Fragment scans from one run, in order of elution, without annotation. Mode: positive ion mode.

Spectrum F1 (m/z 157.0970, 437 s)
55.0183:0.15
55.0547:0.06
57.0336:0.04
70.0650:0.11
71.0492:0.05
95.0600:0.06
98.0600:0.18
116.0709:1.00
157.0977:0.06

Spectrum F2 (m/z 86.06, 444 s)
53.0027:0.03
54.0338:0.01
65.9577:0.01
68.0499:0.09
69.0335:0.02
69.0575:0.20
69.0700:0.04
86.0597:1.00

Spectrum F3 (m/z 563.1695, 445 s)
65.0386:0.08
109.0105:0.70
117.0571:0.05
150.0374:0.64
178.0316:1.00
207.0576:0.05
296.0715:0.07
298.0871:0.05
387.1363:0.15
563.1676:0.10

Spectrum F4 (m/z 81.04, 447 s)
53.9978:0.40
54.0343:1.00

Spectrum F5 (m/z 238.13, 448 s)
64.9275:0.48
117.0547:0.09
173.8676:0.06
191.8783:1.00
214.8947:0.48

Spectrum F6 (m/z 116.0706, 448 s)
55.0184:0.54
55.0544:0.19
56.0498:0.04
57.0337:0.12
57.9469:0.02
70.0650:0.51
71.0492:0.12
98.0601:0.70
116.0710:1.00

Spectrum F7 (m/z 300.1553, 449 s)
57.0336:0.03
68.0496:0.06
83.0600:0.03
85.0287:0.06
95.0601:1.00
112.0871:0.22
150.1021:0.07
162.0218:0.05
168.1133:0.95
300.1516:0.09

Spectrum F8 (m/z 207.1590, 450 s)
55.0543:0.12
57.0702:0.36
83.0600:0.06
89.0596:1.00
101.0964:0.17
124.0869:0.26
133.0859:0.08
148.0869:0.07
151.0959:0.13
165.1124:0.22

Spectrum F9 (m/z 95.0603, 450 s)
53.9978:0.88
54.0343:0.55
68.0497:0.24
95.0601:1.00

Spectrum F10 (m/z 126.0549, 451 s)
53.0389:0.05
60.0417:0.03
74.8800:0.03
80.0491:0.14
108.0442:0.73
109.0764:0.15
126.0553:1.00

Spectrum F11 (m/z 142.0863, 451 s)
56.0499:0.06
68.0498:0.81
96.0809:0.69
100.0756:0.05
114.0552:0.03
142.0865:1.00

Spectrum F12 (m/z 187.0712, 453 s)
81.0447:0.09
84.0447:0.08
95.0602:0.47
96.0685:0.47
97.0758:0.43
123.0550:0.36
125.0706:0.50
141.0656:1.00
169.0601:0.51
187.0722:0.79

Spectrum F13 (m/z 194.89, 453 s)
65.0388:0.18
92.0497:0.35
120.0440:1.00

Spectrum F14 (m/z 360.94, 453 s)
62.9293:0.59
95.0599:0.38
174.9928:0.32
187.8826:1.00
202.9860:0.30
205.0044:0.24
291.9203:0.41
293.9378:0.18
337.9250:0.83
360.9388:0.18

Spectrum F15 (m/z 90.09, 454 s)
70.0649:0.12
72.0806:1.00
90.0914:0.50

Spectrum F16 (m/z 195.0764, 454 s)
65.0387:0.19
92.0497:0.37
120.0440:1.00

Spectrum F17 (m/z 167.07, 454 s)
57.0336:0.05
57.0700:0.07
67.0544:0.13
85.0650:1.00
149.0622:0.08
167.0723:0.13

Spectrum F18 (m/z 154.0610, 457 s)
68.0132:0.51
69.0447:0.09
84.0802:0.04
95.0244:0.61
95.0604:0.16
112.0503:1.00
112.0859:0.04
126.0540:0.03
136.0502:0.36
154.0613:0.87

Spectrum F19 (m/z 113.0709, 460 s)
68.0497:0.20
95.0601:1.00
113.0704:0.35

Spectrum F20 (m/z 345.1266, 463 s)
58.0655:0.04
65.0386:0.06
109.0105:0.62
150.0374:0.55
178.0316:1.00
209.0728:0.04
220.0968:0.03
314.0858:0.04
345.1281:0.09

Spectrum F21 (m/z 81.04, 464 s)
53.9978:0.37
54.0344:1.00

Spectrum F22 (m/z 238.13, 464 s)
57.0339:0.03
64.9276:0.48
117.0548:0.15
173.8674:0.05
191.8784:1.00
214.8948:0.50

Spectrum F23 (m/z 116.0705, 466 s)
53.0389:0.06
55.0183:0.15
55.0547:0.12
70.0649:0.63
71.0492:0.15
80.0872:0.06
98.0602:0.79
99.0447:0.08
116.0708:1.00

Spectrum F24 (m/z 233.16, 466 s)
57.0337:0.04
60.0810:0.04
62.9288:0.04
85.0286:1.00
86.0316:0.54
174.0836:0.14
187.8831:0.05
210.8998:0.05
233.1562:0.54

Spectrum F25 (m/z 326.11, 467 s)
62.9294:0.33
64.9275:0.29
187.8830:0.53
189.8818:1.00
278.8127:0.66
279.8178:0.29
301.8315:0.23
302.8345:0.25
309.0864:0.26
326.1132:0.99

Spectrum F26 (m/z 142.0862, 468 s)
56.0498:0.05
68.0498:0.77
82.0653:0.03
96.0810:0.65
100.0754:0.04
114.0553:0.03
142.0866:1.00

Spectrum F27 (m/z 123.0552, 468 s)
54.0343:0.23
55.0183:0.05
68.0497:0.07
82.0286:0.02
82.0751:0.01
95.0602:0.36
96.0443:0.09
123.0548:1.00

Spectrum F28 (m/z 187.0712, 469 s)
81.0448:0.09
84.0446:0.09
95.0602:0.48
96.0685:0.45
97.0758:0.46
123.0550:0.34
125.0706:0.47
141.0656:1.00
169.0603:0.53
187.0723:0.86

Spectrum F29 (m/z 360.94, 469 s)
62.9294:0.62
95.0602:0.45
123.0546:0.20
185.0715:1.00
187.8829:0.86
202.9870:0.20
205.0036:0.38
291.9210:0.26
293.9376:0.27
337.9257:0.98

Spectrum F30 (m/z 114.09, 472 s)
68.0498:0.06
69.0527:0.15
96.0639:1.00
114.0910:0.07

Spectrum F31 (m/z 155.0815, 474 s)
68.0497:0.09
95.0601:1.00
109.0763:0.13
114.0911:0.03
137.0713:0.56
155.0817:0.19

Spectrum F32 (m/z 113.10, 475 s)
68.0496:0.18
95.0600:1.00

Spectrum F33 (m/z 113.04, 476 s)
68.0496:0.19
95.0600:1.00

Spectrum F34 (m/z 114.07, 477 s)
68.0493:0.05
69.0527:0.14
96.0577:0.13
96.0639:1.00
114.0669:0.14
114.0738:0.38

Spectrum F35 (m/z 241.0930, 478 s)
55.0291:0.08
57.0337:0.10
67.0180:0.25
82.0399:0.03
110.0346:0.23
110.0707:0.03
125.1081:0.17
127.0615:0.13
128.0452:1.00
171.1136:0.14

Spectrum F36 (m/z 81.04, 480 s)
53.9978:0.34
54.0343:1.00

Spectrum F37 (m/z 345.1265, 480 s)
58.0653:0.04
65.0388:0.06
107.0488:0.03
109.0106:0.57
150.0375:0.47
178.0316:1.00
209.0737:0.04
220.0966:0.04
314.0850:0.04
345.1270:0.10

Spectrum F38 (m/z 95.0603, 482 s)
53.9978:0.57
54.0343:0.46
68.0497:0.21
95.0601:1.00

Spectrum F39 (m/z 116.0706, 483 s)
55.0180:0.24
55.0544:0.19
68.0496:0.09
69.0335:0.11
70.0650:0.47
72.0445:0.08
75.0554:0.07
98.0602:1.00
116.0710:0.88

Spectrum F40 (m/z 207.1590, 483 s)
55.0547:0.20
57.0701:0.42
83.0607:0.06
89.0595:1.00
101.0964:0.14
124.0880:0.15
133.0858:0.16
148.0869:0.13
151.0976:0.15
165.1130:0.21

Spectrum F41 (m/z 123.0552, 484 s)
54.0344:0.21
54.0365:0.03
55.0183:0.04
68.0491:0.09
80.0498:0.03
95.0602:0.33
96.0443:0.05
123.0548:1.00

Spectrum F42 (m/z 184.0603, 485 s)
51.0231:0.10
69.0335:0.09
79.0179:0.54
96.0443:0.11
97.0285:0.28
125.0230:1.00
127.0505:0.06
139.0859:0.07
167.0824:0.06
184.0605:0.43

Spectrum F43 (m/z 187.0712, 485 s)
84.0447:0.09
86.0597:0.28
95.0601:0.45
96.0685:0.50
97.0758:0.43
123.0549:0.32
125.0707:0.44
141.0655:1.00
169.0602:0.47
187.0723:0.83

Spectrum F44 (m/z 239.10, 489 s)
64.9277:0.24
105.0334:0.03
151.0833:0.19
165.1371:0.04
191.8783:0.43
192.8831:0.08
193.1349:0.16
214.8938:0.15
215.8970:0.12
239.0992:1.00

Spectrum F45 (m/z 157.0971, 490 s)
54.0342:0.05
70.0649:0.04
81.0448:1.00
82.0526:0.20
83.0601:0.30
95.0601:0.25
116.0711:0.07
121.0763:0.07
139.0860:0.80
157.0963:0.49

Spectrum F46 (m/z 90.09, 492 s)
70.0650:0.11
72.0806:1.00
90.0914:0.49

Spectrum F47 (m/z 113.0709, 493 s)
68.0497:0.20
95.0601:1.00
96.0639:0.06
113.0704:0.33

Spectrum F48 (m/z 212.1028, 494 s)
58.0656:0.19
68.0498:0.23
72.0806:0.11
95.0601:0.45
96.0684:0.57
109.0763:1.00
123.0108:0.13
124.0866:0.17
153.0667:0.18
168.1136:0.10

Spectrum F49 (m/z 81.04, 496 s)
53.9977:0.38
54.0343:1.00

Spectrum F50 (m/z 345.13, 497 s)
65.0388:0.06
85.0286:0.04
107.0488:0.03
109.0104:0.61
117.0570:0.03
150.0372:0.50
178.0313:1.00
209.0729:0.04
314.0847:0.04
345.1274:0.09

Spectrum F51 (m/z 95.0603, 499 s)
53.9978:0.43
54.0343:0.47
68.0497:0.25
95.0601:1.00

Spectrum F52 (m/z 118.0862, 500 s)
56.0498:0.16
58.0655:0.22
59.0730:0.08
70.0649:0.18
72.0804:0.24
80.0491:0.06
82.0653:0.53
86.0604:0.07
100.0754:1.00
118.0859:0.69

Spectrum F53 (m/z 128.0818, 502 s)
57.0453:0.28
82.0652:0.11
86.0598:0.31
128.0823:1.00

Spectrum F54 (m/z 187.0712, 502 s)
86.0598:1.00
95.0602:0.27
96.0685:0.33
97.0758:0.30
123.0549:0.25
125.0707:0.33
141.0656:0.70
146.0798:0.06
169.0601:0.35
187.0723:0.53

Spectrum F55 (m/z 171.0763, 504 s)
68.0499:0.06
81.0448:0.05
95.0602:0.34
96.0685:0.83
97.0758:0.18
125.0707:0.55
171.0754:1.00

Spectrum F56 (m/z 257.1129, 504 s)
53.0391:0.12
80.0492:0.20
82.0654:0.14
108.0444:0.66
109.0522:0.05
125.0707:0.34
149.0229:0.08
212.0959:0.11
240.0877:0.28
257.1136:1.00

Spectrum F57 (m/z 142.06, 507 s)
68.0497:0.04
69.0531:0.06
95.0601:0.22
96.0638:1.00
97.0711:0.04

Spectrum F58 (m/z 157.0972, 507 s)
54.0342:0.05
81.0448:1.00
82.0528:0.29
83.0601:0.44
95.0603:0.41
111.0742:0.05
116.0711:0.05
121.0761:0.07
139.0859:0.89
157.0980:0.70

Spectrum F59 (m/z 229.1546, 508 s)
58.0652:0.09
60.0811:0.06
68.0496:0.03
70.0651:0.67
96.0808:0.09
114.0554:0.04
114.0911:0.02
124.0748:0.03
142.0865:0.31
229.1532:1.00

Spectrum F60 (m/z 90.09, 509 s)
70.0649:0.11
72.0810:1.00
90.0912:0.51

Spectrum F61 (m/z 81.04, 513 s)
53.9977:0.38
54.0342:1.00

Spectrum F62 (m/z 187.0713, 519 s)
86.0603:1.00
95.0600:0.09
96.0683:0.11
97.0756:0.08
123.0547:0.07
125.0704:0.09
141.0654:0.20
146.0820:0.08
169.0600:0.10
187.0722:0.13

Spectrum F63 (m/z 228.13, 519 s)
86.0710:0.04
114.0657:1.00
115.0624:0.13
115.0694:0.76

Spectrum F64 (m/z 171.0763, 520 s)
68.0498:0.05
81.0447:0.04
95.0602:0.39
96.0685:0.83
97.0757:0.14
125.0706:0.52
171.0773:1.00

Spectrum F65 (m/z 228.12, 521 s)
114.0668:1.00
115.0624:0.14
115.0694:0.73

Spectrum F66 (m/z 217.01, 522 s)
62.9294:0.42
112.0510:0.04
122.9616:0.15
123.9817:0.07
175.9878:0.03
193.9979:1.00
217.0133:0.18

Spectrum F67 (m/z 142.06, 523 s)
68.0498:0.03
69.0530:0.05
95.0601:0.23
96.0577:0.13
96.0637:1.00
97.0718:0.05

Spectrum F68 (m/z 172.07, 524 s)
69.0531:0.06
95.0599:0.19
96.0568:0.07
96.0639:0.37
96.0684:0.39
97.0657:0.16
97.0717:1.00
98.0792:0.17
125.0702:0.16
126.0742:0.66

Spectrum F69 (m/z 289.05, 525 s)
62.9290:0.51
112.0499:0.06
114.0658:0.09
122.9616:0.19
123.9818:0.11
193.9984:1.00
217.0139:0.10
289.0479:0.63

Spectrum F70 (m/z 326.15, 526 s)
62.9293:0.03
124.0499:0.19
142.0609:0.04
149.0462:0.03
167.0556:0.14
189.8821:0.10
194.1031:1.00
212.0952:0.04
213.0991:0.06
278.8131:0.05

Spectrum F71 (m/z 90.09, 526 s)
70.0650:0.11
72.0811:1.00
90.0913:0.45

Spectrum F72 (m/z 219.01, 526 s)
64.9275:0.48
85.0286:0.08
86.0316:0.03
112.0510:0.04
124.9592:0.13
125.9802:0.07
177.9866:0.04
195.9970:1.00
219.0132:0.18

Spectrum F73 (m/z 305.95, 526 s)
62.9294:0.58
112.0499:0.06
122.9615:0.15
123.9819:0.07
187.8827:0.38
193.9980:1.00
217.0136:0.10
264.9240:0.05
282.9288:0.98
305.9470:0.18

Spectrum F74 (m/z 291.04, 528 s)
64.9275:0.46
112.0510:0.05
123.9636:0.04
124.9592:0.19
125.9802:0.10
153.9743:0.04
177.9866:0.05
195.9970:1.00
219.0135:0.13
291.0439:0.51

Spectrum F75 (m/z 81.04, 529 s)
53.9978:0.30
54.0343:1.00

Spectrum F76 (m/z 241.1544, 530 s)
58.0653:0.33
70.0652:0.05
84.0811:0.13
98.0961:0.02
128.1071:0.03
196.0957:0.05
241.1533:1.00

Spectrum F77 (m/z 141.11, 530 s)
68.0497:0.06
95.0601:1.00
96.0684:0.12

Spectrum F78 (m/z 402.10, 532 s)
62.9294:0.49
112.0510:0.05
122.9614:0.13
123.9819:0.07
175.9879:0.03
193.9980:0.86
217.0127:0.11
289.0476:1.00

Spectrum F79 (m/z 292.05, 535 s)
62.9293:0.08
64.9275:0.89
116.0711:0.68
124.9592:0.21
125.9803:0.06
195.9967:1.00
197.0008:0.83
219.0137:0.08
282.9337:0.10
292.0489:0.84

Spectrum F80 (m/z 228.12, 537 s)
86.0711:0.05
114.0657:1.00
115.0624:0.13
115.0695:0.77

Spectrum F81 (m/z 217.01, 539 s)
62.9295:0.43
112.0511:0.04
122.9617:0.14
123.9819:0.07
193.9983:1.00
217.0138:0.14

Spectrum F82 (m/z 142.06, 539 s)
54.0342:0.04
55.0376:0.03
68.0496:0.06
69.0531:0.07
95.0599:0.19
96.0635:1.00
97.0718:0.66
98.0795:0.05
124.0592:0.10

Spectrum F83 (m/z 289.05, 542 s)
62.9295:0.46
112.0511:0.05
122.9618:0.16
123.9821:0.10
151.9770:0.03
166.0041:0.04
175.9864:0.04
193.9983:1.00
217.0141:0.08
289.0479:0.56

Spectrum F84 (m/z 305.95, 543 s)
62.9294:0.55
112.0499:0.04
122.9617:0.14
123.9824:0.09
151.9770:0.04
187.8830:0.39
193.9982:0.85
217.0136:0.09
282.9292:1.00
305.9469:0.15

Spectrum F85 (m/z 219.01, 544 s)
64.9275:0.50
112.0513:0.05
124.9593:0.15
125.9804:0.06
153.9743:0.03
177.9860:0.03
195.9972:1.00
219.0135:0.18

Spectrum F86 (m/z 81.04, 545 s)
53.9979:0.32
54.0344:1.00

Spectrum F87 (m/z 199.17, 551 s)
69.0700:0.15
111.1164:0.11
114.0657:1.00
115.0696:0.05
144.1013:0.08

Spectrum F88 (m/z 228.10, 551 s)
86.0711:0.04
110.0716:0.07
114.0657:1.00
115.0624:0.12
115.0695:0.80

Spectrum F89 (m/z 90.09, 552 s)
70.0650:0.10
72.0811:1.00
90.0912:0.52

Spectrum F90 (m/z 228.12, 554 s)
83.0606:0.03
86.0710:0.05
110.0717:0.12
114.0657:1.00
115.0624:0.14
115.0695:0.83
156.0778:0.03

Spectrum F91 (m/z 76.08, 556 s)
58.0655:1.00
59.0734:0.57

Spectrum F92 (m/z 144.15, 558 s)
58.0652:1.00
84.0810:0.78
98.0961:0.25
102.0547:0.12

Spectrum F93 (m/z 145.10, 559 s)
58.0656:0.09
59.0689:0.06
62.9294:1.00
84.0810:0.04
85.0844:0.07
99.0998:0.04
103.9553:0.07
121.9666:0.97

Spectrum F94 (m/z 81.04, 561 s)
53.9977:0.30
54.0342:1.00

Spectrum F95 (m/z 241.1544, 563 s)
58.0653:0.33
70.0652:0.06
84.0811:0.13
98.0960:0.01
125.1076:0.02
128.1070:0.03
171.1113:0.03
196.0961:0.05
241.1532:1.00

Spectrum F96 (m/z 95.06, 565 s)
53.9978:1.00
54.0343:0.59
68.0497:0.16
95.0601:0.84

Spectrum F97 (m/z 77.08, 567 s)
59.0688:1.00
60.0766:0.61
77.0789:0.29

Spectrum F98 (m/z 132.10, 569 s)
58.0656:0.66
59.0732:0.32
86.0960:0.07
132.1026:1.00

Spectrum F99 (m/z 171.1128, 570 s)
56.0499:0.06
57.0576:0.09
72.0448:0.06
84.0445:0.39
84.0809:0.07
108.0806:0.08
111.0554:0.06
125.1077:1.00
130.0501:0.18
171.1134:0.79

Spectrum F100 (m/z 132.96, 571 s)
58.0656:0.72
59.0688:0.72
59.0732:0.35
60.0765:0.37
64.9275:1.00
87.0996:0.09
91.9383:0.07
109.9491:0.96
119.8982:0.05
123.9648:0.23

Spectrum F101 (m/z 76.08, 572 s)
58.0655:1.00
59.0731:0.63

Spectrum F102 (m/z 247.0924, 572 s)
69.0337:0.05
71.0132:0.07
85.0281:0.17
90.0550:0.33
97.0287:0.20
111.0555:0.22
115.0391:0.11
157.0612:0.20
224.0361:0.07
247.0932:1.00

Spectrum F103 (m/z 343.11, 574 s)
104.0489:0.18
132.0448:1.00
150.0546:0.12

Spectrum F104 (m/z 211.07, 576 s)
50.9824:0.04
59.0493:0.11
60.0527:0.06
73.9267:0.05
98.9839:0.47
105.0334:0.13
149.0592:0.07
194.0418:0.10
211.0676:1.00

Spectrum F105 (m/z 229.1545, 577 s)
58.0652:0.10
60.0810:0.05
68.0496:0.02
70.0651:0.71
96.0809:0.07
114.0552:0.05
114.0910:0.02
124.0748:0.02
142.0865:0.29
229.1531:1.00

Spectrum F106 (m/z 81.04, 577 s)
53.9977:0.26
54.0342:1.00

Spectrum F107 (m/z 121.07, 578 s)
58.0656:0.35
59.0624:0.13
59.0688:1.00
80.0497:0.04
103.0584:0.10
104.0489:0.04
104.0658:0.09
121.0684:0.54

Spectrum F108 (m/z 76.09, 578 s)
58.0654:1.00
59.0730:0.62

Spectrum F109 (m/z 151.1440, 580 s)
58.0655:0.29
59.0731:0.26
76.0759:1.00

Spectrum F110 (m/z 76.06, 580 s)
58.0655:1.00
59.0730:0.62

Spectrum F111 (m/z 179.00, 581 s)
58.0652:0.32
90.9163:0.26
100.9365:0.05
102.9524:0.16
104.9683:0.78
119.9916:1.00
122.9784:0.15
136.9939:0.06
156.0075:0.73
160.9939:0.07

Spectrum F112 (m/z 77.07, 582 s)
59.0688:1.00
60.0766:0.68

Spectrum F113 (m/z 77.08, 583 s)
59.0688:1.00
60.0766:0.66
77.0789:0.33

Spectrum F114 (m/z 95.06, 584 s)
53.9978:0.79
54.0343:0.48
68.0497:0.15
95.0601:1.00

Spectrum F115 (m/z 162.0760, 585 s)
55.0180:0.17
55.0543:0.06
62.0601:0.09
70.0289:0.14
73.0283:0.06
98.0601:0.27
101.0231:0.13
116.0711:0.06
126.0554:1.00
144.0651:0.49

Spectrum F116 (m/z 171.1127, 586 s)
56.0497:0.03
57.0574:0.10
72.0446:0.04
84.0445:0.21
84.0811:0.20
108.0805:0.10
125.1077:1.00
130.0503:0.08
130.0865:0.08
171.1134:0.75

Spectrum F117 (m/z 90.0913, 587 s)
70.0649:0.11
72.0811:1.00
90.0912:0.49

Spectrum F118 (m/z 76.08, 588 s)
58.0655:1.00
59.0730:0.62

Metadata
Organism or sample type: Homo sapiens
Acquired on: Q Exactive
Preparation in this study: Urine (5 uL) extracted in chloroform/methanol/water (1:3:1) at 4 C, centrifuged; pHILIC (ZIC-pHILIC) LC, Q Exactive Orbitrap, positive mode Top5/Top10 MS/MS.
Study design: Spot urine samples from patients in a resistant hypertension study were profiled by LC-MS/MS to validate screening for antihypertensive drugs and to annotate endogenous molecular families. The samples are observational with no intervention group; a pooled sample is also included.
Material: urine
Clinical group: resistant hypertension patients
Extract: chloroform/methanol/water (1:3:1)
Method: pHILIC, Q Exactive, positive mode MS/MS
Smoking: NonSmoker
Dataset: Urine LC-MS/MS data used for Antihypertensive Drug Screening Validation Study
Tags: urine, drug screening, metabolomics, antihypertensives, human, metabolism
